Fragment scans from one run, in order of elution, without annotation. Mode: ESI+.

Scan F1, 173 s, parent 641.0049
m/z | интенсивность
126.057 | 44
128.109 | 58
243.941 | 53
268.125 | 45
285.958 | 38
295.007 | 36
323.159 | 36
325.123 | 38
329.137 | 42
337.113 | 100
337.206 | 36
363.112 | 33
369.035 | 36
389.120 | 36
392.349 | 45
410.986 | 36
433.087 | 36
434.870 | 53
441.036 | 33
450.903 | 44
454.046 | 53
477.161 | 38
489.353 | 40
518.018 | 38
522.945 | 35
535.165 | 45
539.234 | 47
552.905 | 33
553.169 | 58
557.805 | 38
558.200 | 36
559.816 | 33
561.105 | 51
582.018 | 45
634.195 | 56
640.995 | 47

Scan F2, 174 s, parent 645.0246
m/z | интенсивность
137.059 | 66
175.976 | 38
193.060 | 51
198.933 | 51
203.098 | 43
208.929 | 74
225.075 | 51
225.158 | 60
277.010 | 55
290.919 | 60
327.058 | 70
331.078 | 49
336.995 | 60
337.102 | 38
337.138 | 100
338.891 | 55
339.052 | 40
359.033 | 38
384.941 | 40
396.068 | 43
401.058 | 79
424.940 | 49
429.771 | 60
455.974 | 53
508.991 | 68
510.614 | 45
521.897 | 55
535.047 | 51
536.522 | 55
600.969 | 79
603.014 | 43
609.039 | 49
622.004 | 40
623.027 | 74
641.489 | 51
645.026 | 98

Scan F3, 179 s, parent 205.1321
m/z | интенсивность
84.957 | 4
88.044 | 4
105.034 | 8
120.988 | 4
149.112 | 3
153.140 | 5
173.046 | 6
177.020 | 3
177.094 | 3
178.120 | 33
179.125 | 6
184.971 | 4
193.019 | 4
196.045 | 6
196.130 | 3
201.040 | 3
205.129 | 100

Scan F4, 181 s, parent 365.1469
m/z | интенсивность
133.091 | 30
167.941 | 62
174.878 | 46
181.999 | 28
185.081 | 31
185.815 | 56
193.083 | 38
206.844 | 33
213.073 | 41
239.140 | 30
243.101 | 100
254.839 | 43
261.993 | 43
267.177 | 33
271.019 | 41
275.148 | 33
280.950 | 30
285.127 | 33
290.031 | 48
303.188 | 54
306.746 | 39
347.210 | 28
363.185 | 43

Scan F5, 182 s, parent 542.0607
m/z | интенсивность
105.031 | 8
116.015 | 11
148.083 | 10
162.017 | 19
178.998 | 7
179.020 | 9
179.049 | 100
204.111 | 8
229.063 | 9
239.986 | 7
247.096 | 7
248.011 | 38
249.015 | 10
250.006 | 26
275.112 | 7
281.094 | 8
292.048 | 11
317.017 | 7
324.030 | 9
330.064 | 7
334.989 | 8
338.110 | 11
446.022 | 8
451.433 | 7
454.012 | 16
470.041 | 10
470.239 | 8
471.041 | 7
471.692 | 7
481.184 | 8
485.066 | 8
502.047 | 7
524.046 | 21
525.984 | 7
526.884 | 7
539.200 | 10

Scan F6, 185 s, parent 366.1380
m/z | интенсивность
116.062 | 8
147.091 | 11
159.120 | 16
191.076 | 6
196.127 | 7
210.100 | 9
211.117 | 10
213.081 | 10
223.123 | 7
231.129 | 7
241.075 | 12
245.069 | 7
259.131 | 12
261.241 | 6
262.977 | 9
271.987 | 7
276.961 | 9
282.968 | 10
287.201 | 7
288.015 | 7
289.069 | 9
298.996 | 16
300.868 | 10
303.062 | 10
308.937 | 10
322.185 | 13
327.911 | 8
339.288 | 13
343.036 | 7
345.217 | 7
364.154 | 6
364.170 | 8
364.269 | 9
366.141 | 100

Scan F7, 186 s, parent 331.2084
m/z | интенсивность
105.031 | 7
109.070 | 5
132.972 | 5
149.059 | 100
150.060 | 14
167.868 | 5
194.117 | 4
195.027 | 4
201.127 | 5
204.874 | 5
210.088 | 5
283.091 | 4
292.012 | 4
295.027 | 6
329.158 | 5
329.198 | 12
331.210 | 62

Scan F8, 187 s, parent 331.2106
m/z | интенсивность
105.035 | 5
149.060 | 89
150.064 | 21
165.060 | 4
167.115 | 4
329.193 | 7
331.210 | 100

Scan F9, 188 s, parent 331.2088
m/z | интенсивность
149.060 | 88
150.063 | 6
249.989 | 4
329.192 | 11
331.211 | 100

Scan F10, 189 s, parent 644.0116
m/z | интенсивность
153.044 | 7
171.115 | 6
185.103 | 7
211.146 | 6
215.113 | 5
226.061 | 11
304.026 | 7
313.055 | 5
335.015 | 7
338.920 | 6
340.231 | 8
341.126 | 6
350.930 | 5
442.908 | 6
459.800 | 5
477.974 | 6
507.912 | 8
520.585 | 5
521.029 | 8
531.911 | 7
543.050 | 6
552.130 | 7
553.165 | 5
565.373 | 6
576.150 | 8
582.022 | 6
591.221 | 5
600.897 | 6
602.015 | 8
602.798 | 6
603.214 | 6
609.302 | 5
631.112 | 6
640.941 | 5
641.504 | 7
644.013 | 100

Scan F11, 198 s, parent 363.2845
m/z | интенсивность
93.072 | 29
112.981 | 44
113.114 | 38
127.087 | 25
132.926 | 38
148.079 | 43
163.076 | 32
164.929 | 39
189.112 | 44
195.121 | 33
196.865 | 42
206.963 | 29
239.963 | 25
240.032 | 29
242.963 | 33
253.118 | 36
259.046 | 38
263.212 | 31
270.194 | 26
271.262 | 26
273.996 | 29
291.188 | 69
294.184 | 29
299.075 | 47
315.089 | 36
315.203 | 36
317.168 | 35
318.974 | 26
329.839 | 67
335.127 | 29
336.858 | 43
338.210 | 26
344.273 | 28
345.254 | 100
355.072 | 31
361.064 | 24

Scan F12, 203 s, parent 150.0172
m/z | интенсивность
95.050 | 31
101.031 | 31
104.008 | 47
105.034 | 100
110.006 | 22
116.002 | 26
150.015 | 29

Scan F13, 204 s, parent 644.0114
m/z | интенсивность
103.059 | 7
129.109 | 11
166.086 | 7
203.141 | 6
208.065 | 6
213.124 | 6
216.924 | 9
244.147 | 8
283.082 | 9
285.139 | 9
333.210 | 6
337.195 | 8
355.653 | 10
369.992 | 6
370.090 | 7
431.078 | 6
439.995 | 9
464.558 | 7
469.136 | 7
484.178 | 7
511.984 | 11
514.899 | 6
519.932 | 13
520.258 | 11
524.253 | 8
528.474 | 9
563.024 | 7
572.118 | 6
575.001 | 8
594.900 | 6
602.025 | 13
607.096 | 8
609.457 | 7
640.995 | 10
641.357 | 11
644.019 | 100

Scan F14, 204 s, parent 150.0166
m/z | интенсивность
97.009 | 38
98.999 | 36
99.041 | 32
105.003 | 27
105.032 | 92
106.035 | 27
108.013 | 41
123.004 | 28
137.056 | 31
140.980 | 31
150.017 | 100

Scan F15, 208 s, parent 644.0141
m/z | интенсивность
83.020 | 8
129.097 | 7
135.119 | 8
149.056 | 6
165.106 | 7
165.126 | 6
198.944 | 8
263.922 | 7
265.041 | 8
283.025 | 9
285.122 | 14
288.977 | 7
315.112 | 7
330.080 | 7
330.942 | 6
354.018 | 6
377.248 | 9
381.065 | 7
391.983 | 7
423.146 | 5
431.060 | 7
432.751 | 6
483.221 | 7
485.958 | 5
513.100 | 7
526.954 | 6
536.955 | 6
538.951 | 7
573.236 | 6
579.143 | 7
600.083 | 9
606.362 | 6
619.974 | 7
622.721 | 9
641.345 | 12
644.007 | 100

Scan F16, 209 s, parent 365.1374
m/z | интенсивность
96.078 | 5
114.036 | 5
150.046 | 4
160.023 | 3
164.068 | 3
169.015 | 4
176.057 | 5
178.932 | 4
186.135 | 3
189.048 | 5
190.940 | 5
207.106 | 6
230.951 | 5
238.108 | 36
239.109 | 6
248.114 | 3
262.101 | 3
263.997 | 4
280.072 | 3
283.878 | 3
284.906 | 6
287.692 | 6
289.151 | 3
290.005 | 5
300.104 | 5
300.891 | 6
318.097 | 9
323.100 | 4
345.142 | 6
351.150 | 6
363.217 | 4
365.132 | 100

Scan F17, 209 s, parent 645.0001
m/z | интенсивность
134.103 | 23
140.993 | 23
147.052 | 27
149.059 | 23
170.966 | 19
206.982 | 20
212.049 | 23
222.042 | 22
229.128 | 22
238.017 | 20
285.012 | 19
299.252 | 29
348.933 | 27
352.910 | 26
369.211 | 20
412.905 | 19
446.091 | 25
454.041 | 20
455.256 | 30
460.135 | 31
468.976 | 23
493.579 | 25
523.984 | 29
543.050 | 21
545.410 | 26
559.040 | 20
567.890 | 29
571.135 | 20
577.093 | 30
590.966 | 32
605.333 | 19
610.304 | 20
612.464 | 24
623.219 | 29
641.482 | 37
645.007 | 100

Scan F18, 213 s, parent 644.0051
m/z | интенсивность
170.020 | 9
176.997 | 6
179.019 | 7
183.073 | 6
201.018 | 6
215.767 | 6
254.082 | 6
268.065 | 6
271.174 | 6
319.213 | 6
324.806 | 6
337.203 | 6
359.258 | 6
364.866 | 6
374.976 | 7
377.963 | 7
396.918 | 6
412.673 | 6
442.743 | 6
456.781 | 7
465.368 | 6
472.002 | 6
473.955 | 7
476.775 | 8
517.623 | 7
548.953 | 8
564.403 | 6
580.881 | 7
582.032 | 6
585.384 | 7
598.573 | 7
637.338 | 6
640.366 | 6
641.005 | 6
641.495 | 9
644.013 | 100

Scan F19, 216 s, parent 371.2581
m/z | интенсивность
124.076 | 35
124.994 | 35
129.983 | 31
160.122 | 33
171.116 | 35
175.971 | 35
180.980 | 34
182.116 | 60
184.155 | 43
219.144 | 35
229.915 | 34
243.937 | 36
283.155 | 33
295.057 | 70
296.931 | 33
311.707 | 49
316.932 | 43
322.977 | 39
328.095 | 35
336.235 | 45
338.378 | 52
339.414 | 40
340.009 | 40
348.019 | 60
349.008 | 89
352.113 | 44
353.243 | 100
354.255 | 78
358.000 | 50
360.009 | 41
361.026 | 54

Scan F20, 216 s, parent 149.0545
m/z | интенсивность
82.039 | 17
86.018 | 16
105.035 | 100
122.023 | 12
130.086 | 15
131.090 | 16

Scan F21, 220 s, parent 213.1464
m/z | интенсивность
130.966 | 7
143.993 | 6
166.011 | 8
166.121 | 7
167.022 | 5
167.109 | 7
167.127 | 5
167.950 | 5
179.144 | 6
186.020 | 11
195.137 | 18
197.117 | 8
203.932 | 6
213.145 | 100

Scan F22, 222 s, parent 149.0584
m/z | интенсивность
77.037 | 5
105.034 | 29
107.929 | 3
114.090 | 6
122.020 | 4
130.017 | 7
132.003 | 4
138.029 | 7
149.060 | 100

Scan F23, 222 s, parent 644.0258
m/z | интенсивность
119.088 | 56
132.987 | 58
138.103 | 83
167.991 | 50
185.947 | 58
189.032 | 73
215.059 | 60
226.053 | 54
226.116 | 67
249.141 | 48
256.995 | 58
281.941 | 69
309.117 | 58
311.123 | 54
311.895 | 60
333.145 | 54
337.104 | 67
392.959 | 58
397.912 | 71
399.253 | 50
429.296 | 65
439.032 | 77
439.312 | 50
468.512 | 50
473.963 | 67
515.849 | 54
517.113 | 67
539.123 | 58
568.784 | 50
579.023 | 50
602.058 | 62
606.340 | 65
609.312 | 56
627.269 | 58
641.003 | 100
641.220 | 54

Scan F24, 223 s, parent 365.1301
m/z | интенсивность
124.077 | 59
134.043 | 55
136.063 | 64
145.099 | 55
151.073 | 41
151.095 | 84
188.110 | 36
195.029 | 41
198.086 | 57
207.079 | 41
229.127 | 73
233.014 | 52
257.127 | 100
261.141 | 43
273.109 | 48
274.102 | 55
278.115 | 68
287.093 | 52
293.209 | 39
298.885 | 57
299.127 | 52
303.012 | 48
305.949 | 36
314.190 | 59
318.162 | 73
324.142 | 57
324.893 | 55
327.200 | 61
339.223 | 36
344.988 | 52
363.187 | 73

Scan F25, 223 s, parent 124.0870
m/z | интенсивность
78.031 | 5
124.087 | 100

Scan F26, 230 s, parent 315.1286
m/z | интенсивность
105.034 | 11
149.060 | 100
150.062 | 17

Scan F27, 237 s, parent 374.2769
m/z | интенсивность
133.100 | 5
135.111 | 4
159.115 | 6
213.163 | 7
247.169 | 5
255.212 | 6
355.263 | 100
356.269 | 31
374.273 | 6

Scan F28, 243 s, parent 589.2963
m/z | интенсивность
211.131 | 4
343.165 | 100
344.172 | 20
464.224 | 8
467.240 | 5

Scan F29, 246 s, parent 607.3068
m/z | интенсивность
83.086 | 9
110.071 | 9
148.075 | 18
155.021 | 8
160.073 | 8
166.088 | 100
177.025 | 10
190.082 | 11
242.140 | 8
247.107 | 8
291.172 | 30
292.176 | 12
293.173 | 15
302.161 | 12
305.161 | 12
339.181 | 9
350.148 | 9
357.160 | 9
365.057 | 9
389.481 | 8
404.493 | 8
407.197 | 9
430.792 | 9
437.289 | 10
461.865 | 10
465.248 | 9
480.228 | 10
481.052 | 9
482.243 | 15
490.840 | 9
497.040 | 9
529.885 | 9
546.034 | 18
568.638 | 10
571.249 | 17
589.055 | 11

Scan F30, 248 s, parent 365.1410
m/z | интенсивность
112.993 | 52
113.040 | 41
180.073 | 72
185.135 | 41
196.943 | 41
208.116 | 41
215.028 | 43
215.144 | 50
229.014 | 46
242.907 | 54
249.153 | 72
253.110 | 48
260.217 | 65
263.092 | 54
274.053 | 52
276.096 | 54
279.124 | 63
281.078 | 50
281.945 | 61
286.027 | 72
287.092 | 63
292.042 | 52
303.159 | 43
304.108 | 54
305.176 | 50
306.999 | 48
309.142 | 43
330.893 | 46
332.021 | 61
332.230 | 59
339.236 | 76
343.037 | 59
343.153 | 100
347.177 | 54
351.020 | 39
363.254 | 94

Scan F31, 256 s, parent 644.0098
m/z | интенсивность
89.060 | 10
124.082 | 9
133.084 | 7
146.096 | 13
155.097 | 8
159.095 | 7
166.098 | 7
177.119 | 7
195.070 | 9
243.152 | 8
251.078 | 7
257.796 | 13
265.135 | 11
265.796 | 7
271.037 | 6
306.118 | 7
328.182 | 7
351.869 | 6
389.087 | 6
408.080 | 6
414.245 | 7
418.203 | 6
427.672 | 7
439.040 | 8
454.290 | 8
458.163 | 9
478.687 | 6
536.292 | 7
540.001 | 7
543.977 | 7
595.574 | 7
605.314 | 8
623.085 | 6
631.585 | 6
641.218 | 8
644.017 | 100

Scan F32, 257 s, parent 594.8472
m/z | интенсивность
80.054 | 19
87.043 | 15
89.059 | 71
102.067 | 18
117.091 | 8
124.081 | 34
133.086 | 97
134.092 | 6
144.079 | 16
146.092 | 15
155.099 | 13
164.072 | 9
166.089 | 22
168.107 | 12
175.099 | 9
177.112 | 75
178.114 | 9
188.102 | 17
199.126 | 8
210.120 | 12
219.125 | 6
221.138 | 29
232.132 | 11
243.157 | 10
254.136 | 7
263.143 | 8
265.162 | 11
298.172 | 7
343.165 | 100
344.168 | 32
345.171 | 9
437.238 | 8
467.247 | 7
569.306 | 10
591.319 | 23
592.319 | 32

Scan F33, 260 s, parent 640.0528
m/z | интенсивность
80.055 | 11
87.045 | 13
89.058 | 58
102.070 | 23
117.090 | 10
124.081 | 27
133.086 | 100
143.062 | 7
144.078 | 10
146.095 | 11
164.104 | 10
166.095 | 18
174.074 | 7
177.110 | 36
188.106 | 30
190.120 | 28
199.126 | 9
212.131 | 16
221.138 | 9
232.130 | 9
234.071 | 8
243.147 | 9
251.081 | 9
265.171 | 8
273.158 | 7
276.156 | 7
279.135 | 8
297.813 | 7
309.168 | 17
315.979 | 9
336.702 | 7
487.724 | 8
613.338 | 7
622.033 | 12
633.571 | 8
637.417 | 14

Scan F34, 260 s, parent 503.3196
m/z | интенсивность
80.054 | 7
117.091 | 6
124.082 | 13
126.100 | 6
137.069 | 10
142.093 | 7
157.097 | 6
163.141 | 7
166.073 | 6
175.133 | 6
193.961 | 6
199.004 | 8
215.026 | 6
218.105 | 8
232.126 | 8
233.030 | 6
275.013 | 6
287.138 | 6
294.831 | 6
320.869 | 6
325.945 | 6
365.984 | 7
377.085 | 8
379.676 | 6
384.087 | 6
393.957 | 6
433.062 | 6
452.236 | 6
454.506 | 6
455.149 | 7
472.281 | 6
477.876 | 6
500.270 | 6
501.170 | 6
501.333 | 5
503.316 | 100

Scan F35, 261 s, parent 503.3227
m/z | интенсивность
80.053 | 15
89.060 | 26
102.069 | 9
115.072 | 7
133.089 | 11
146.100 | 10
149.061 | 7
164.096 | 14
219.120 | 8
221.942 | 7
230.148 | 10
245.016 | 7
247.126 | 8
261.788 | 10
263.249 | 8
264.136 | 8
276.158 | 7
277.808 | 9
297.011 | 8
310.781 | 7
317.173 | 7
340.110 | 7
344.020 | 7
393.049 | 10
394.701 | 10
442.017 | 7
442.538 | 8
445.144 | 7
450.751 | 7
454.115 | 7
456.557 | 7
480.910 | 7
483.245 | 7
496.555 | 12
500.225 | 13
503.321 | 100

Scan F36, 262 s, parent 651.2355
m/z | интенсивность
89.061 | 12
117.091 | 5
124.080 | 16
133.086 | 19
177.109 | 8
188.106 | 6
249.068 | 5
264.838 | 5
280.173 | 4
300.165 | 5
315.210 | 5
316.698 | 5
317.168 | 5
337.104 | 100
338.110 | 10

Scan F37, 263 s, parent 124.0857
m/z | интенсивность
83.056 | 6
113.036 | 11
124.087 | 100

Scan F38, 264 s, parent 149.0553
m/z | интенсивность
105.032 | 100
105.962 | 26
125.036 | 28
126.972 | 26
128.018 | 43
130.083 | 23
130.979 | 28
131.056 | 27
137.028 | 22

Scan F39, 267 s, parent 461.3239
m/z | интенсивность
84.081 | 5
86.099 | 4
109.062 | 5
127.074 | 4
132.088 | 4
155.103 | 4
167.039 | 5
176.075 | 4
215.167 | 4
223.008 | 4
248.811 | 5
252.930 | 5
253.203 | 4
276.182 | 5
309.250 | 4
316.154 | 4
342.106 | 5
343.223 | 7
348.279 | 5
349.960 | 5
352.352 | 5
361.072 | 5
367.199 | 4
369.138 | 6
373.177 | 4
376.977 | 6
381.086 | 5
391.211 | 4
391.246 | 5
397.692 | 5
398.033 | 4
423.250 | 4
438.181 | 4
441.333 | 5
458.328 | 12
461.321 | 100

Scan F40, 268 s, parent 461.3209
m/z | интенсивность
101.070 | 9
149.062 | 10
154.944 | 12
166.867 | 7
172.026 | 14
188.027 | 8
193.046 | 7
196.965 | 9
215.143 | 7
243.178 | 14
245.051 | 8
257.186 | 7
260.972 | 9
293.959 | 8
334.935 | 11
336.197 | 9
336.970 | 10
337.106 | 7
338.031 | 8
344.103 | 9
353.106 | 8
353.395 | 10
379.187 | 9
384.032 | 9
399.071 | 10
409.292 | 11
411.882 | 10
421.376 | 7
424.502 | 11
427.072 | 12
431.224 | 11
443.219 | 9
454.765 | 10
458.306 | 10
459.288 | 11
461.321 | 100

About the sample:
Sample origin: Homo sapiens
Mass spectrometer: impact
Sample: method: C18 reverse phase, ESI positive, Maxis Impact HD; extract: ethanol-water (9:1); time: day 6; clinical group: healthy; material: feces
Study: Malawi Legume Study
MassIVE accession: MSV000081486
